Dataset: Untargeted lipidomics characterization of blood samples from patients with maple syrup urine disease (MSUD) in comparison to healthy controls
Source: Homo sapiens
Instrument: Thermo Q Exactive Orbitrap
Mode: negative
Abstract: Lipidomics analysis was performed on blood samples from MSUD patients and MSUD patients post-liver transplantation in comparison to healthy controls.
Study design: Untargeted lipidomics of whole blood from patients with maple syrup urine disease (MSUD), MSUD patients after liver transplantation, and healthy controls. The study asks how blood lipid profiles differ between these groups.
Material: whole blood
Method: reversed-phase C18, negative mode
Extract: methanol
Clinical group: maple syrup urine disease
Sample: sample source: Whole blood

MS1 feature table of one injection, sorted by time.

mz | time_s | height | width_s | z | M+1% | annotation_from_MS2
329.0306 | 11 | 2.9e7 | 3 | 1 | 10 |
611.1451 | 11 | 1.2e7 | 3 | 1 | 25 |
348.0011 | 11 | 1.2e7 | 3 | 1 | 6 |
305.0691 | 11 | 4.4e6 | 3 | 2 | 25 |
338.9891 | 11 | 2.6e6 | 6 | - | - |
306.0768 | 13 | 8.2e7 | 4 | 1 | 10 |
347.0402 | 13 | 3.1e7 | 4 | 1 | 10 |
313.0531 | 13 | 1.7e7 | 4 | - | - |
346.0562 | 13 | 8.7e6 | 5 | - | - |
195.0504 | 13 | 7.9e6 | 4 | - | - |
146.0448 | 13 | 7.6e6 | 4 | - | - |
328.0589 | 13 | 5.4e6 | 4 | - | - |
164.0106 | 13 | 5.1e6 | 4 | - | - |
351.0112 | 13 | 4.9e6 | 4 | - | - |
132.0290 | 13 | 3.8e6 | 4 | - | - |
366.9866 | 13 | 3.6e6 | 4 | - | - |
128.0341 | 13 | 2.4e6 | 4 | - | - |
134.8934 | 13 | 2.3e6 | 3 | - | - |
191.0554 | 13 | 2.1e6 | 4 | - | - |
272.0891 | 13 | 2.1e6 | 4 | - | - |
168.9899 | 13 | 1.9e6 | 4 | - | - |
343.9953 | 13 | 1.8e6 | 4 | - | - |
229.0117 | 13 | 1.7e6 | 4 | - | - |
354.0616 | 13 | 1.6e6 | 4 | - | - |
649.1015 | 13 | 1.5e6 | 4 | 1 | 24 |
385.9574 | 13 | 1.3e6 | 4 | - | - |
259.0227 | 13 | 1.2e6 | 4 | - | - |
338.0667 | 13 | 1.1e6 | 4 | - | - |
352.9971 | 13 | 1.1e6 | 4 | - | - |
633.1278 | 13 | 1.0e6 | 4 | - | - |
369.9832 | 13 | 9.4e5 | 4 | - | - |
165.0396 | 13 | 8.5e5 | 4 | - | - |
136.8904 | 13 | 7.8e5 | 3 | - | - |
426.0226 | 13 | 4.7e5 | 4 | - | - |
187.0065 | 13 | 2.2e5 | 5 | - | - |
215.0325 | 14 | 4.3e7 | 4 | - | - |
167.0202 | 14 | 1.7e7 | 4 | - | - |
217.0296 | 14 | 1.4e7 | 4 | - | - |
344.0329 | 14 | 5.9e6 | 5 | - | - |
179.0555 | 14 | 5.4e6 | 6 | 1 | 4 |
135.0302 | 14 | 3.4e6 | 5 | - | - |
145.0608 | 14 | 2.9e6 | 5 | - | - |
267.0738 | 14 | 2.8e6 | 5 | - | - |
129.0546 | 14 | 1.7e6 | 5 | - | - |
384.9964 | 14 | 1.5e6 | 6 | - | - |
180.0659 | 14 | 1.1e6 | 6 | - | - |
369.0223 | 14 | 9.8e5 | 5 | - | - |
154.0613 | 14 | 7.0e5 | 6 | - | - |
161.0447 | 14 | 4.4e5 | 6 | - | - |
203.0206 | 14 | 4.2e5 | 7 | - | - |
229.0579 | 14 | 4.0e5 | 5 | - | - |
149.0445 | 14 | 3.7e5 | 4 | - | - |
138.0549 | 14 | 3.3e5 | 4 | - | - |
131.0702 | 14 | 3.3e5 | 5 | - | - |
448.9885 | 14 | 3.0e5 | 6 | - | - |
360.9717 | 14 | 1.9e5 | 5 | - | - |
130.0862 | 15 | 5.5e6 | 6 | 1 | 7 |
171.0269 | 15 | 2.1e6 | 5 | - | - |
132.9453 | 15 | 1.5e6 | 7 | - | - |
264.9524 | 15 | 6.4e5 | 7 | - | - |
198.0745 | 15 | 5.9e5 | 4 | - | - |
134.9423 | 15 | 5.6e5 | 5 | - | - |
376.9455 | 15 | 5.3e5 | 6 | - | - |
223.0823 | 15 | 4.9e5 | 5 | - | - |
302.9087 | 15 | 4.3e5 | 5 | - | - |
464.9627 | 15 | 3.0e5 | 6 | - | - |
184.0012 | 15 | 2.3e5 | 5 | - | - |
466.9995 | 15 | 2.2e5 | 4 | - | - |
143.0340 | 15 | 1.9e5 | 6 | - | - |
228.0644 | 16 | 2.2e6 | 5 | - | - |
212.0903 | 16 | 1.7e6 | 5 | - | - |
164.0709 | 16 | 1.2e6 | 6 | - | - |
187.0009 | 16 | 1.2e6 | 5 | - | - |
239.0774 | 16 | 1.1e6 | 6 | - | - |
312.9269 | 16 | 9.4e5 | 6 | - | - |
330.8983 | 16 | 5.8e5 | 6 | - | - |
194.9460 | 16 | 5.5e5 | 9 | - | - |
214.0486 | 16 | 5.4e5 | 5 | - | - |
203.0823 | 16 | 5.2e5 | 6 | - | - |
492.9084 | 16 | 4.4e5 | 6 | - | - |
424.0192 | 16 | 4.0e5 | 4 | - | - |
506.0222 | 16 | 3.3e5 | 4 | - | - |
521.9961 | 16 | 3.1e5 | 4 | - | - |
482.9734 | 16 | 2.5e5 | 6 | - | - |
494.9054 | 16 | 2.1e5 | 6 | - | - |
479.9667 | 16 | 1.8e5 | 5 | - | - |
141.0157 | 17 | 1.5e7 | 8 | 1 | 4 |
434.9483 | 17 | 6.4e6 | 6 | 1 | 11 |
336.9714 | 17 | 5.6e6 | 6 | 1 | 9 |
238.9939 | 17 | 3.2e6 | 6 | 1 | 6 |
418.9746 | 17 | 2.6e6 | 6 | 1 | 10 |
320.9973 | 17 | 2.0e6 | 6 | 1 | 9 |
516.9514 | 17 | 1.9e6 | 6 | 1 | 13 |
614.9286 | 17 | 1.7e6 | 6 | 1 | 17 |
712.9058 | 17 | 1.2e6 | 5 | 1 | 16 |
328.9009 | 17 | 1.1e6 | 6 | - | - |
426.8779 | 17 | 1.0e6 | 6 | - | - |
223.0198 | 17 | 9.1e5 | 7 | - | - |
508.8811 | 17 | 8.8e5 | 6 | 1 | 8 |
524.8551 | 17 | 8.2e5 | 6 | 1 | 10 |
606.8589 | 17 | 7.6e5 | 6 | - | - |
810.8829 | 17 | 6.9e5 | 5 | 1 | 26 |
622.8321 | 17 | 6.5e5 | 6 | - | - |
428.8754 | 17 | 6.5e5 | 6 | - | - |
330.8801 | 17 | 6.4e5 | 7 | - | - |
654.8639 | 17 | 5.6e5 | 5 | - | - |
704.8353 | 17 | 5.6e5 | 6 | - | - |
598.9548 | 17 | 5.4e5 | 6 | - | - |
924.8336 | 17 | 5.2e5 | 5 | - | - |
802.8123 | 17 | 5.0e5 | 5 | - | - |
590.8851 | 17 | 4.6e5 | 6 | - | - |
908.8591 | 17 | 4.5e5 | 5 | - | - |
500.9778 | 17 | 4.5e5 | 6 | - | - |
784.7890 | 17 | 4.5e5 | 5 | - | - |
428.8570 | 17 | 4.3e5 | 6 | - | - |
624.8316 | 17 | 4.2e5 | 5 | - | - |
474.9407 | 17 | 4.1e5 | 6 | - | - |
403.0006 | 17 | 4.1e5 | 6 | - | - |
720.8088 | 17 | 4.1e5 | 6 | - | - |
608.8573 | 17 | 4.0e5 | 6 | - | - |
412.8833 | 17 | 4.0e5 | 6 | - | - |
294.9606 | 17 | 3.8e5 | 6 | - | - |
688.8613 | 17 | 3.6e5 | 5 | - | - |
510.8598 | 17 | 3.4e5 | 6 | - | - |
804.8137 | 17 | 3.4e5 | 5 | - | - |
706.8365 | 17 | 3.3e5 | 6 | - | - |
794.9088 | 17 | 3.2e5 | 5 | - | - |
722.8099 | 17 | 3.2e5 | 5 | - | - |
376.9637 | 17 | 3.1e5 | 6 | - | - |
526.8336 | 17 | 3.1e5 | 5 | - | - |
313.1198 | 17 | 3.1e5 | 7 | - | - |
926.8332 | 17 | 3.1e5 | 5 | - | - |
305.0235 | 17 | 3.0e5 | 6 | - | - |
900.7891 | 17 | 2.8e5 | 5 | - | - |
662.7671 | 17 | 2.7e5 | 5 | - | - |
842.7483 | 17 | 2.5e5 | 5 | - | - |
818.7860 | 17 | 2.5e5 | 5 | - | - |
592.8827 | 17 | 2.5e5 | 6 | - | - |
844.7456 | 17 | 2.4e5 | 5 | - | - |
884.8153 | 17 | 2.4e5 | 5 | - | - |
820.7864 | 17 | 2.3e5 | 5 | - | - |
786.8393 | 17 | 2.3e5 | 5 | - | - |
648.7918 | 17 | 2.2e5 | 5 | - | - |
910.8592 | 17 | 2.2e5 | 5 | - | - |
902.7881 | 17 | 2.2e5 | 4 | - | - |
744.7714 | 17 | 2.1e5 | 5 | - | - |
746.7702 | 17 | 2.1e5 | 4 | - | - |
826.7756 | 17 | 2.1e5 | 4 | - | - |
690.8626 | 17 | 2.0e5 | 6 | - | - |
852.8177 | 17 | 2.0e5 | 5 | - | - |
788.8376 | 17 | 2.0e5 | 5 | - | - |
754.8412 | 17 | 2.0e5 | 5 | - | - |
466.8708 | 17 | 2.0e5 | 6 | - | - |
918.7634 | 17 | 1.9e5 | 4 | - | - |
736.8680 | 17 | 1.9e5 | 6 | - | - |
156.9898 | 19 | 3.2e7 | 6 | 1 | 4 |
352.9453 | 19 | 7.4e6 | 6 | 1 | 8 |
450.9223 | 19 | 6.8e6 | 6 | 1 | 10 |
532.9254 | 19 | 3.8e6 | 6 | 1 | 15 |
548.8994 | 19 | 3.6e6 | 6 | 1 | 11 |
254.9679 | 19 | 3.3e6 | 7 | 1 | 8 |
630.9025 | 19 | 3.1e6 | 6 | 1 | 15 |
646.8765 | 19 | 2.2e6 | 5 | 1 | 17 |
728.8796 | 19 | 1.6e6 | 5 | 1 | 20 |
744.8533 | 19 | 1.0e6 | 5 | - | - |
490.9148 | 19 | 9.3e5 | 5 | - | - |
408.9117 | 19 | 8.9e5 | 5 | - | - |
826.8567 | 19 | 8.8e5 | 5 | 1 | 21 |
392.9379 | 19 | 8.5e5 | 6 | - | - |
670.8379 | 19 | 8.3e5 | 5 | - | - |
506.8885 | 19 | 7.0e5 | 5 | - | - |
768.8149 | 19 | 6.9e5 | 5 | - | - |
572.8605 | 19 | 6.0e5 | 5 | - | - |
752.8409 | 19 | 5.4e5 | 5 | - | - |
686.8116 | 19 | 5.3e5 | 5 | - | - |
310.9346 | 19 | 5.3e5 | 6 | - | - |
842.8300 | 19 | 5.2e5 | 5 | - | - |
746.8527 | 19 | 5.0e5 | 5 | - | - |
866.7924 | 19 | 4.8e5 | 5 | - | - |
850.8178 | 19 | 4.3e5 | 5 | - | - |
588.8344 | 19 | 4.3e5 | 5 | - | - |
696.9321 | 19 | 4.3e5 | 5 | - | - |
672.8374 | 19 | 4.0e5 | 5 | - | - |
588.8920 | 19 | 3.9e5 | 5 | - | - |
142.9740 | 19 | 3.7e5 | 8 | - | - |
392.8804 | 19 | 3.5e5 | 5 | - | - |
556.8863 | 19 | 3.1e5 | 5 | - | - |
844.8296 | 19 | 3.1e5 | 5 | - | - |
770.8141 | 19 | 3.1e5 | 5 | - | - |
964.7692 | 19 | 3.0e5 | 5 | - | - |
604.8660 | 19 | 2.9e5 | 5 | - | - |
376.9062 | 19 | 2.8e5 | 5 | - | - |
868.7901 | 19 | 2.7e5 | 5 | - | - |
948.7950 | 19 | 2.7e5 | 5 | - | - |
688.8115 | 19 | 2.5e5 | 5 | - | - |
882.7663 | 19 | 2.3e5 | 5 | - | - |
158.9691 | 19 | 2.3e5 | 5 | - | - |
490.8575 | 19 | 2.3e5 | 5 | - | - |
572.9179 | 19 | 2.2e5 | 5 | - | - |
243.0751 | 19 | 2.1e5 | 9 | - | - |
338.9295 | 19 | 2.1e5 | 6 | - | - |
436.9066 | 19 | 2.0e5 | 6 | - | - |
474.8836 | 19 | 2.0e5 | 5 | - | - |
420.9328 | 19 | 2.0e5 | 6 | - | - |
294.9031 | 19 | 1.9e5 | 5 | - | - |
178.0977 | 21 | 2.8e5 | 43 | - | - |
150.0662 | 21 | 2.0e5 | 44 | - | - |
153.1023 | 21 | 2.0e5 | 44 | - | - |
145.0971 | 22 | 4.1e5 | 14 | 1 | 6 |
157.1223 | 33 | 2.2e5 | 23 | 1 | 12 |
192.0659 | 35 | 2.5e5 | 7 | 1 | 10 |
201.0248 | 36 | 1.3e6 | 127 | - | - |
248.0800 | 45 | 2.7e5 | 15 | 2 | 28 |
223.0280 | 61 | 2.9e5 | 9 | - | - |
239.0595 | 61 | 2.1e5 | 9 | - | - |
235.9735 | 73 | 5.8e5 | 117 | - | - |
234.9756 | 73 | 4.4e5 | 120 | - | - |
295.2279 | 87 | 2.9e5 | 5 | 1 | 21 |
265.1480 | 88 | 1.4e6 | 4 | 1 | 11 |
445.1999 | 88 | 1.2e6 | 4 | 1 | 25 |
376.2260 | 88 | 2.7e5 | 4 | 1 | 21 |
297.1530 | 90 | 1.6e6 | 5 | 1 | 17 |
413.1972 | 91 | 2.6e5 | 4 | 1 | 25 |
473.2183 | 92 | 2.3e6 | 7 | 1 | 29 |
319.2280 | 95 | 2.6e5 | 4 | 1 | 21 |
199.1697 | 97 | 3.6e5 | 5 | 1 | 13 |
309.1743 | 98 | 4.2e5 | 3 | 1 | 15 |
279.1636 | 100 | 5.2e5 | 3 | 1 | 15 |
297.2435 | 101 | 4.6e5 | 4 | 1 | 19 |
311.1687 | 102 | 6.5e6 | 5 | 1 | 18 | C17H27O3S-
544.2682 | 102 | 3.4e5 | 3 | 1 | 28 |
353.2004 | 102 | 3.2e5 | 3 | 1 | 18 |
674.1833 | 103 | 1.7e6 | 12 | 1 | 42 |
632.1730 | 103 | 9.8e5 | 10 | 1 | 40 |
674.2191 | 103 | 5.1e5 | 11 | 1 | 45 |
225.1856 | 107 | 2.0e5 | 3 | 1 | 16 |
378.2416 | 108 | 4.0e6 | 4 | 1 | 20 |
323.1899 | 108 | 2.6e5 | 3 | 1 | 16 |
271.2279 | 109 | 2.1e5 | 4 | 1 | 18 |
526.3151 | 109 | 3.3e5 | 3 | 1 | 26 |
293.1794 | 110 | 5.5e5 | 3 | 1 | 15 |
325.1843 | 111 | 9.0e6 | 4 | 1 | 19 | C18H29O3S-
380.2573 | 114 | 1.6e6 | 4 | 1 | 18 |
552.3309 | 115 | 3.1e5 | 4 | 1 | 29 |
482.3488 | 117 | 5.5e5 | 2 | 1 | 31 |
522.2837 | 117 | 3.1e5 | 5 | 1 | 27 |
337.2056 | 117 | 2.2e5 | 3 | 1 | 17 |
409.2361 | 119 | 2.1e5 | 3 | 1 | 20 |
540.3307 | 119 | 3.2e5 | 2 | 1 | 29 |
339.1998 | 120 | 7.4e6 | 3 | 1 | 21 |
602.3465 | 120 | 9.0e5 | 3 | 1 | 35 |
578.3464 | 121 | 3.6e6 | 3 | 1 | 31 |
524.2781 | 121 | 4.2e5 | 3 | 1 | 29 | LPE 22:6, C27H44NO7P [M-H]-
165.0398 | 122 | 2.2e5 | 4 | - | - |
500.2784 | 122 | 2.2e6 | 5 | 1 | 28 |
417.2107 | 122 | 3.2e5 | 5 | 1 | 30 |
476.2783 | 123 | 1.1e6 | 3 | 1 | 26 |
301.2173 | 124 | 1.3e6 | 3 | 1 | 22 |
227.2012 | 125 | 4.1e6 | 3 | 1 | 16 |
458.3489 | 125 | 5.7e5 | 3 | 1 | 29 |
205.1591 | 125 | 2.2e5 | 4 | 1 | 13 |
277.2172 | 126 | 3.4e6 | 4 | 1 | 20 |
1093.6137 | 126 | 1.9e5 | 3 | 1 | 56 |
526.2938 | 126 | 3.0e5 | 5 | 1 | 30 |
604.3622 | 127 | 3.1e5 | 3 | 1 | 31 |
554.3461 | 128 | 3.9e7 | 3 | 1 | 29 |
480.3093 | 128 | 1.9e6 | 3 | 1 | 24 |
1049.6789 | 128 | 8.9e5 | 2 | 1 | 54 |
540.3308 | 128 | 7.6e5 | 3 | 1 | 26 |
636.3498 | 128 | 5.3e5 | 3 | 1 | 30 |
299.2591 | 128 | 2.8e5 | 5 | 1 | 21 |
281.2485 | 129 | 3.2e6 | 4 | 1 | 18 |
484.3643 | 129 | 1.5e6 | 3 | 1 | 24 |
524.2993 | 130 | 4.1e6 | 4 | 1 | 27 |
599.3203 | 130 | 7.8e5 | 3 | 1 | 33 | LPI 18:0, C27H53O12P [M-H]-
502.2943 | 130 | 1.9e5 | 4 | 1 | 25 |
473.2826 | 130 | 2.5e5 | 3 | 1 | 29 |
654.3626 | 130 | 2.4e5 | 2 | 1 | 38 |
452.2784 | 131 | 5.6e6 | 3 | 1 | 23 | LPE 16:0, C21H44NO7P [M-H]-
253.2171 | 132 | 5.6e6 | 4 | 1 | 18 |
622.3361 | 132 | 2.1e5 | 4 | 1 | 33 |
580.3621 | 132 | 4.4e6 | 3 | 1 | 30 |
327.2330 | 132 | 2.3e6 | 3 | 1 | 25 |
506.3247 | 132 | 1.9e5 | 3 | 1 | 31 |
407.3167 | 134 | 5.0e5 | 3 | 1 | 30 |
478.2939 | 135 | 4.0e6 | 3 | 1 | 26 |
538.3514 | 135 | 3.2e5 | 2 | 1 | 27 |
457.3172 | 135 | 2.7e5 | 4 | 1 | 27 |
650.3676 | 135 | 2.4e5 | 4 | 1 | 38 |
241.2170 | 136 | 2.1e6 | 4 | 1 | 15 |
540.3672 | 136 | 7.5e5 | 3 | 1 | 26 |
528.3095 | 136 | 7.1e5 | 4 | 1 | 29 | LPE 22:4, C27H48NO7P [M-H]-
385.2361 | 136 | 3.6e5 | 3 | 1 | 25 |
303.2329 | 136 | 3.0e7 | 3 | 1 | 22 |
568.3620 | 137 | 7.6e5 | 5 | 1 | 31 |
740.4725 | 137 | 2.7e5 | 3 | 1 | 42 |
279.2328 | 138 | 6.8e7 | 3 | 1 | 20 |
436.2832 | 138 | 3.7e6 | 3 | 1 | 24 |
361.2361 | 138 | 8.7e5 | 3 | 1 | 22 |
223.0279 | 138 | 5.8e5 | 3 | - | - |
559.4729 | 138 | 4.8e5 | 3 | 1 | 37 | C36H63O4-
239.0593 | 138 | 4.2e5 | 3 | - | - |
438.3001 | 138 | 3.6e5 | 3 | 1 | 23 |
209.4918 | 138 | 2.9e5 | 3 | - | - |
609.5283 | 138 | 2.7e5 | 3 | 1 | 50 |
489.2775 | 138 | 2.6e5 | 3 | - | - |
566.3828 | 139 | 4.9e5 | 3 | 1 | 35 |
329.2488 | 141 | 2.0e6 | 3 | 1 | 24 |
341.2698 | 141 | 2.8e5 | 4 | 1 | 22 |
462.2993 | 141 | 1.3e6 | 3 | 1 | 25 |
267.2330 | 141 | 6.9e5 | 4 | 1 | 17 |
486.3801 | 141 | 5.2e5 | 3 | 1 | 28 |
708.4461 | 142 | 1.9e5 | 3 | 1 | 39 |
561.3797 | 143 | 7.2e5 | 3 | 1 | 34 |
582.3775 | 144 | 2.2e7 | 3 | 1 | 32 |
305.2485 | 144 | 3.3e6 | 3 | 1 | 23 |
305.1973 | 144 | 5.1e5 | 16 | 1 | 15 |
568.3618 | 144 | 4.2e5 | 3 | 1 | 29 |
664.3809 | 144 | 2.6e5 | 3 | 1 | 36 |
365.2185 | 144 | 2.0e5 | 20 | - | - |
778.5969 | 145 | 3.0e6 | 2 | 1 | 38 |
508.3403 | 145 | 8.8e5 | 3 | 1 | 26 | C25H51NO7P-
447.3479 | 145 | 2.1e5 | 4 | 1 | 16 |
255.2326 | 145 | 3.2e8 | 3 | 1 | 18 |
511.4728 | 145 | 5.9e6 | 3 | 1 | 34 |
337.2360 | 145 | 3.6e6 | 3 | 1 | 22 |
533.4549 | 145 | 2.1e6 | 3 | 1 | 33 |
141.0156 | 145 | 9.2e5 | 37 | - | - |
270.1704 | 145 | 9.1e5 | 3 | - | - |
561.4371 | 145 | 4.8e5 | 3 | 1 | 44 |
353.2097 | 145 | 4.6e5 | 3 | 1 | 22 |
323.2205 | 145 | 3.0e5 | 4 | - | - |
355.1582 | 145 | 2.9e5 | 2 | - | - |
315.2538 | 145 | 2.8e5 | 3 | 1 | 23 |
549.4293 | 145 | 2.5e5 | 3 | - | - |
397.2441 | 145 | 2.4e5 | 3 | 1 | 39 |
450.2990 | 145 | 2.4e5 | 4 | 1 | 21 |
585.5282 | 146 | 1.4e6 | 4 | 1 | 41 |
271.2865 | 146 | 3.8e5 | 5 | - | - |
874.5083 | 146 | 2.6e5 | 6 | 1 | 55 |
480.3094 | 147 | 6.8e6 | 3 | 1 | 26 |
564.3445 | 147 | 4.6e5 | 2 | 1 | 43 |
608.3936 | 147 | 2.0e5 | 4 | - | - |
891.5314 | 148 | 4.4e5 | 3 | 1 | 61 |
499.3642 | 148 | 1.8e5 | 4 | - | - |
695.3120 | 148 | 1.5e7 | 3 | 1 | 39 |
698.2865 | 148 | 7.5e5 | 3 | 1 | 42 |
681.2963 | 148 | 5.0e5 | 3 | 1 | 30 |
795.2736 | 148 | 4.2e5 | 4 | 1 | 53 |
671.2678 | 148 | 2.0e5 | 3 | - | - |
355.2854 | 148 | 1.9e5 | 4 | 1 | 29 |
281.2484 | 149 | 1.0e8 | 3 | 1 | 19 |
363.2518 | 149 | 1.3e6 | 3 | 1 | 22 |
917.5470 | 149 | 1.1e6 | 3 | 1 | 61 |
563.5043 | 149 | 1.0e6 | 2 | 1 | 38 | C36H67O4-
205.6376 | 149 | 4.4e5 | 3 | - | - |
585.4869 | 149 | 2.9e5 | 3 | 1 | 39 |
593.4790 | 149 | 2.4e5 | 6 | 1 | 42 |
611.5446 | 150 | 6.9e5 | 4 | 1 | 46 |
331.2643 | 151 | 3.5e6 | 3 | 1 | 23 |
389.2910 | 151 | 7.0e5 | 3 | 1 | 22 |
858.5139 | 151 | 3.7e5 | 7 | 1 | 59 |
568.3984 | 151 | 3.4e5 | 3 | 1 | 30 |
491.3201 | 151 | 2.8e5 | 2 | - | - |
591.3903 | 151 | 2.5e5 | 2 | 1 | 26 |
860.5284 | 151 | 2.4e5 | 6 | 1 | 46 |
465.3042 | 151 | 8.9e6 | 2 | 1 | 30 |
223.0279 | 152 | 3.2e5 | 5 | - | - |
239.0593 | 152 | 2.4e5 | 4 | - | - |
464.3146 | 153 | 4.3e6 | 2 | 1 | 21 |
505.3359 | 153 | 2.3e5 | 2 | 1 | 31 |
466.3304 | 153 | 2.4e5 | 3 | 1 | 34 |
605.4062 | 153 | 1.9e5 | 2 | 1 | 45 |
269.2486 | 154 | 3.7e6 | 3 | 1 | 17 |
479.3201 | 154 | 1.6e6 | 3 | 1 | 31 |
307.2643 | 154 | 1.6e6 | 3 | 1 | 22 |
369.3011 | 155 | 5.2e5 | 4 | 1 | 28 |
595.4946 | 156 | 3.2e5 | 6 | 1 | 39 |
818.5196 | 156 | 2.1e5 | 4 | 1 | 51 |
590.3830 | 156 | 1.9e5 | 3 | 1 | 32 |
295.2642 | 157 | 2.7e5 | 4 | 1 | 22 |
493.3359 | 158 | 2.1e6 | 3 | 1 | 32 |
383.3167 | 160 | 4.5e5 | 5 | 1 | 24 |
842.5189 | 160 | 3.8e5 | 5 | 1 | 48 |
848.5660 | 160 | 1.6e6 | 5 | 1 | 47 |
720.8972 | 160 | 5.4e5 | 4 | 2 | 86 |
507.3510 | 160 | 3.2e5 | 3 | 1 | 23 |
283.2640 | 161 | 2.2e8 | 3 | 1 | 20 |
567.5356 | 161 | 6.2e6 | 2 | 1 | 41 |
365.2671 | 161 | 3.1e6 | 3 | 1 | 22 |
613.5597 | 161 | 2.6e6 | 3 | 1 | 46 |
589.5177 | 161 | 2.0e6 | 3 | 1 | 35 |
158.9744 | 161 | 1.1e6 | 37 | 1 | 4 |
201.9281 | 161 | 9.9e5 | 3 | - | - |
383.1893 | 161 | 4.9e5 | 2 | - | - |
381.2409 | 161 | 3.3e5 | 3 | - | - |
284.2511 | 161 | 3.1e5 | 3 | - | - |
351.2514 | 161 | 2.8e5 | 3 | 1 | 24 |
605.4922 | 161 | 2.2e5 | 2 | - | - |
379.2521 | 161 | 2.1e5 | 3 | 1 | 27 |
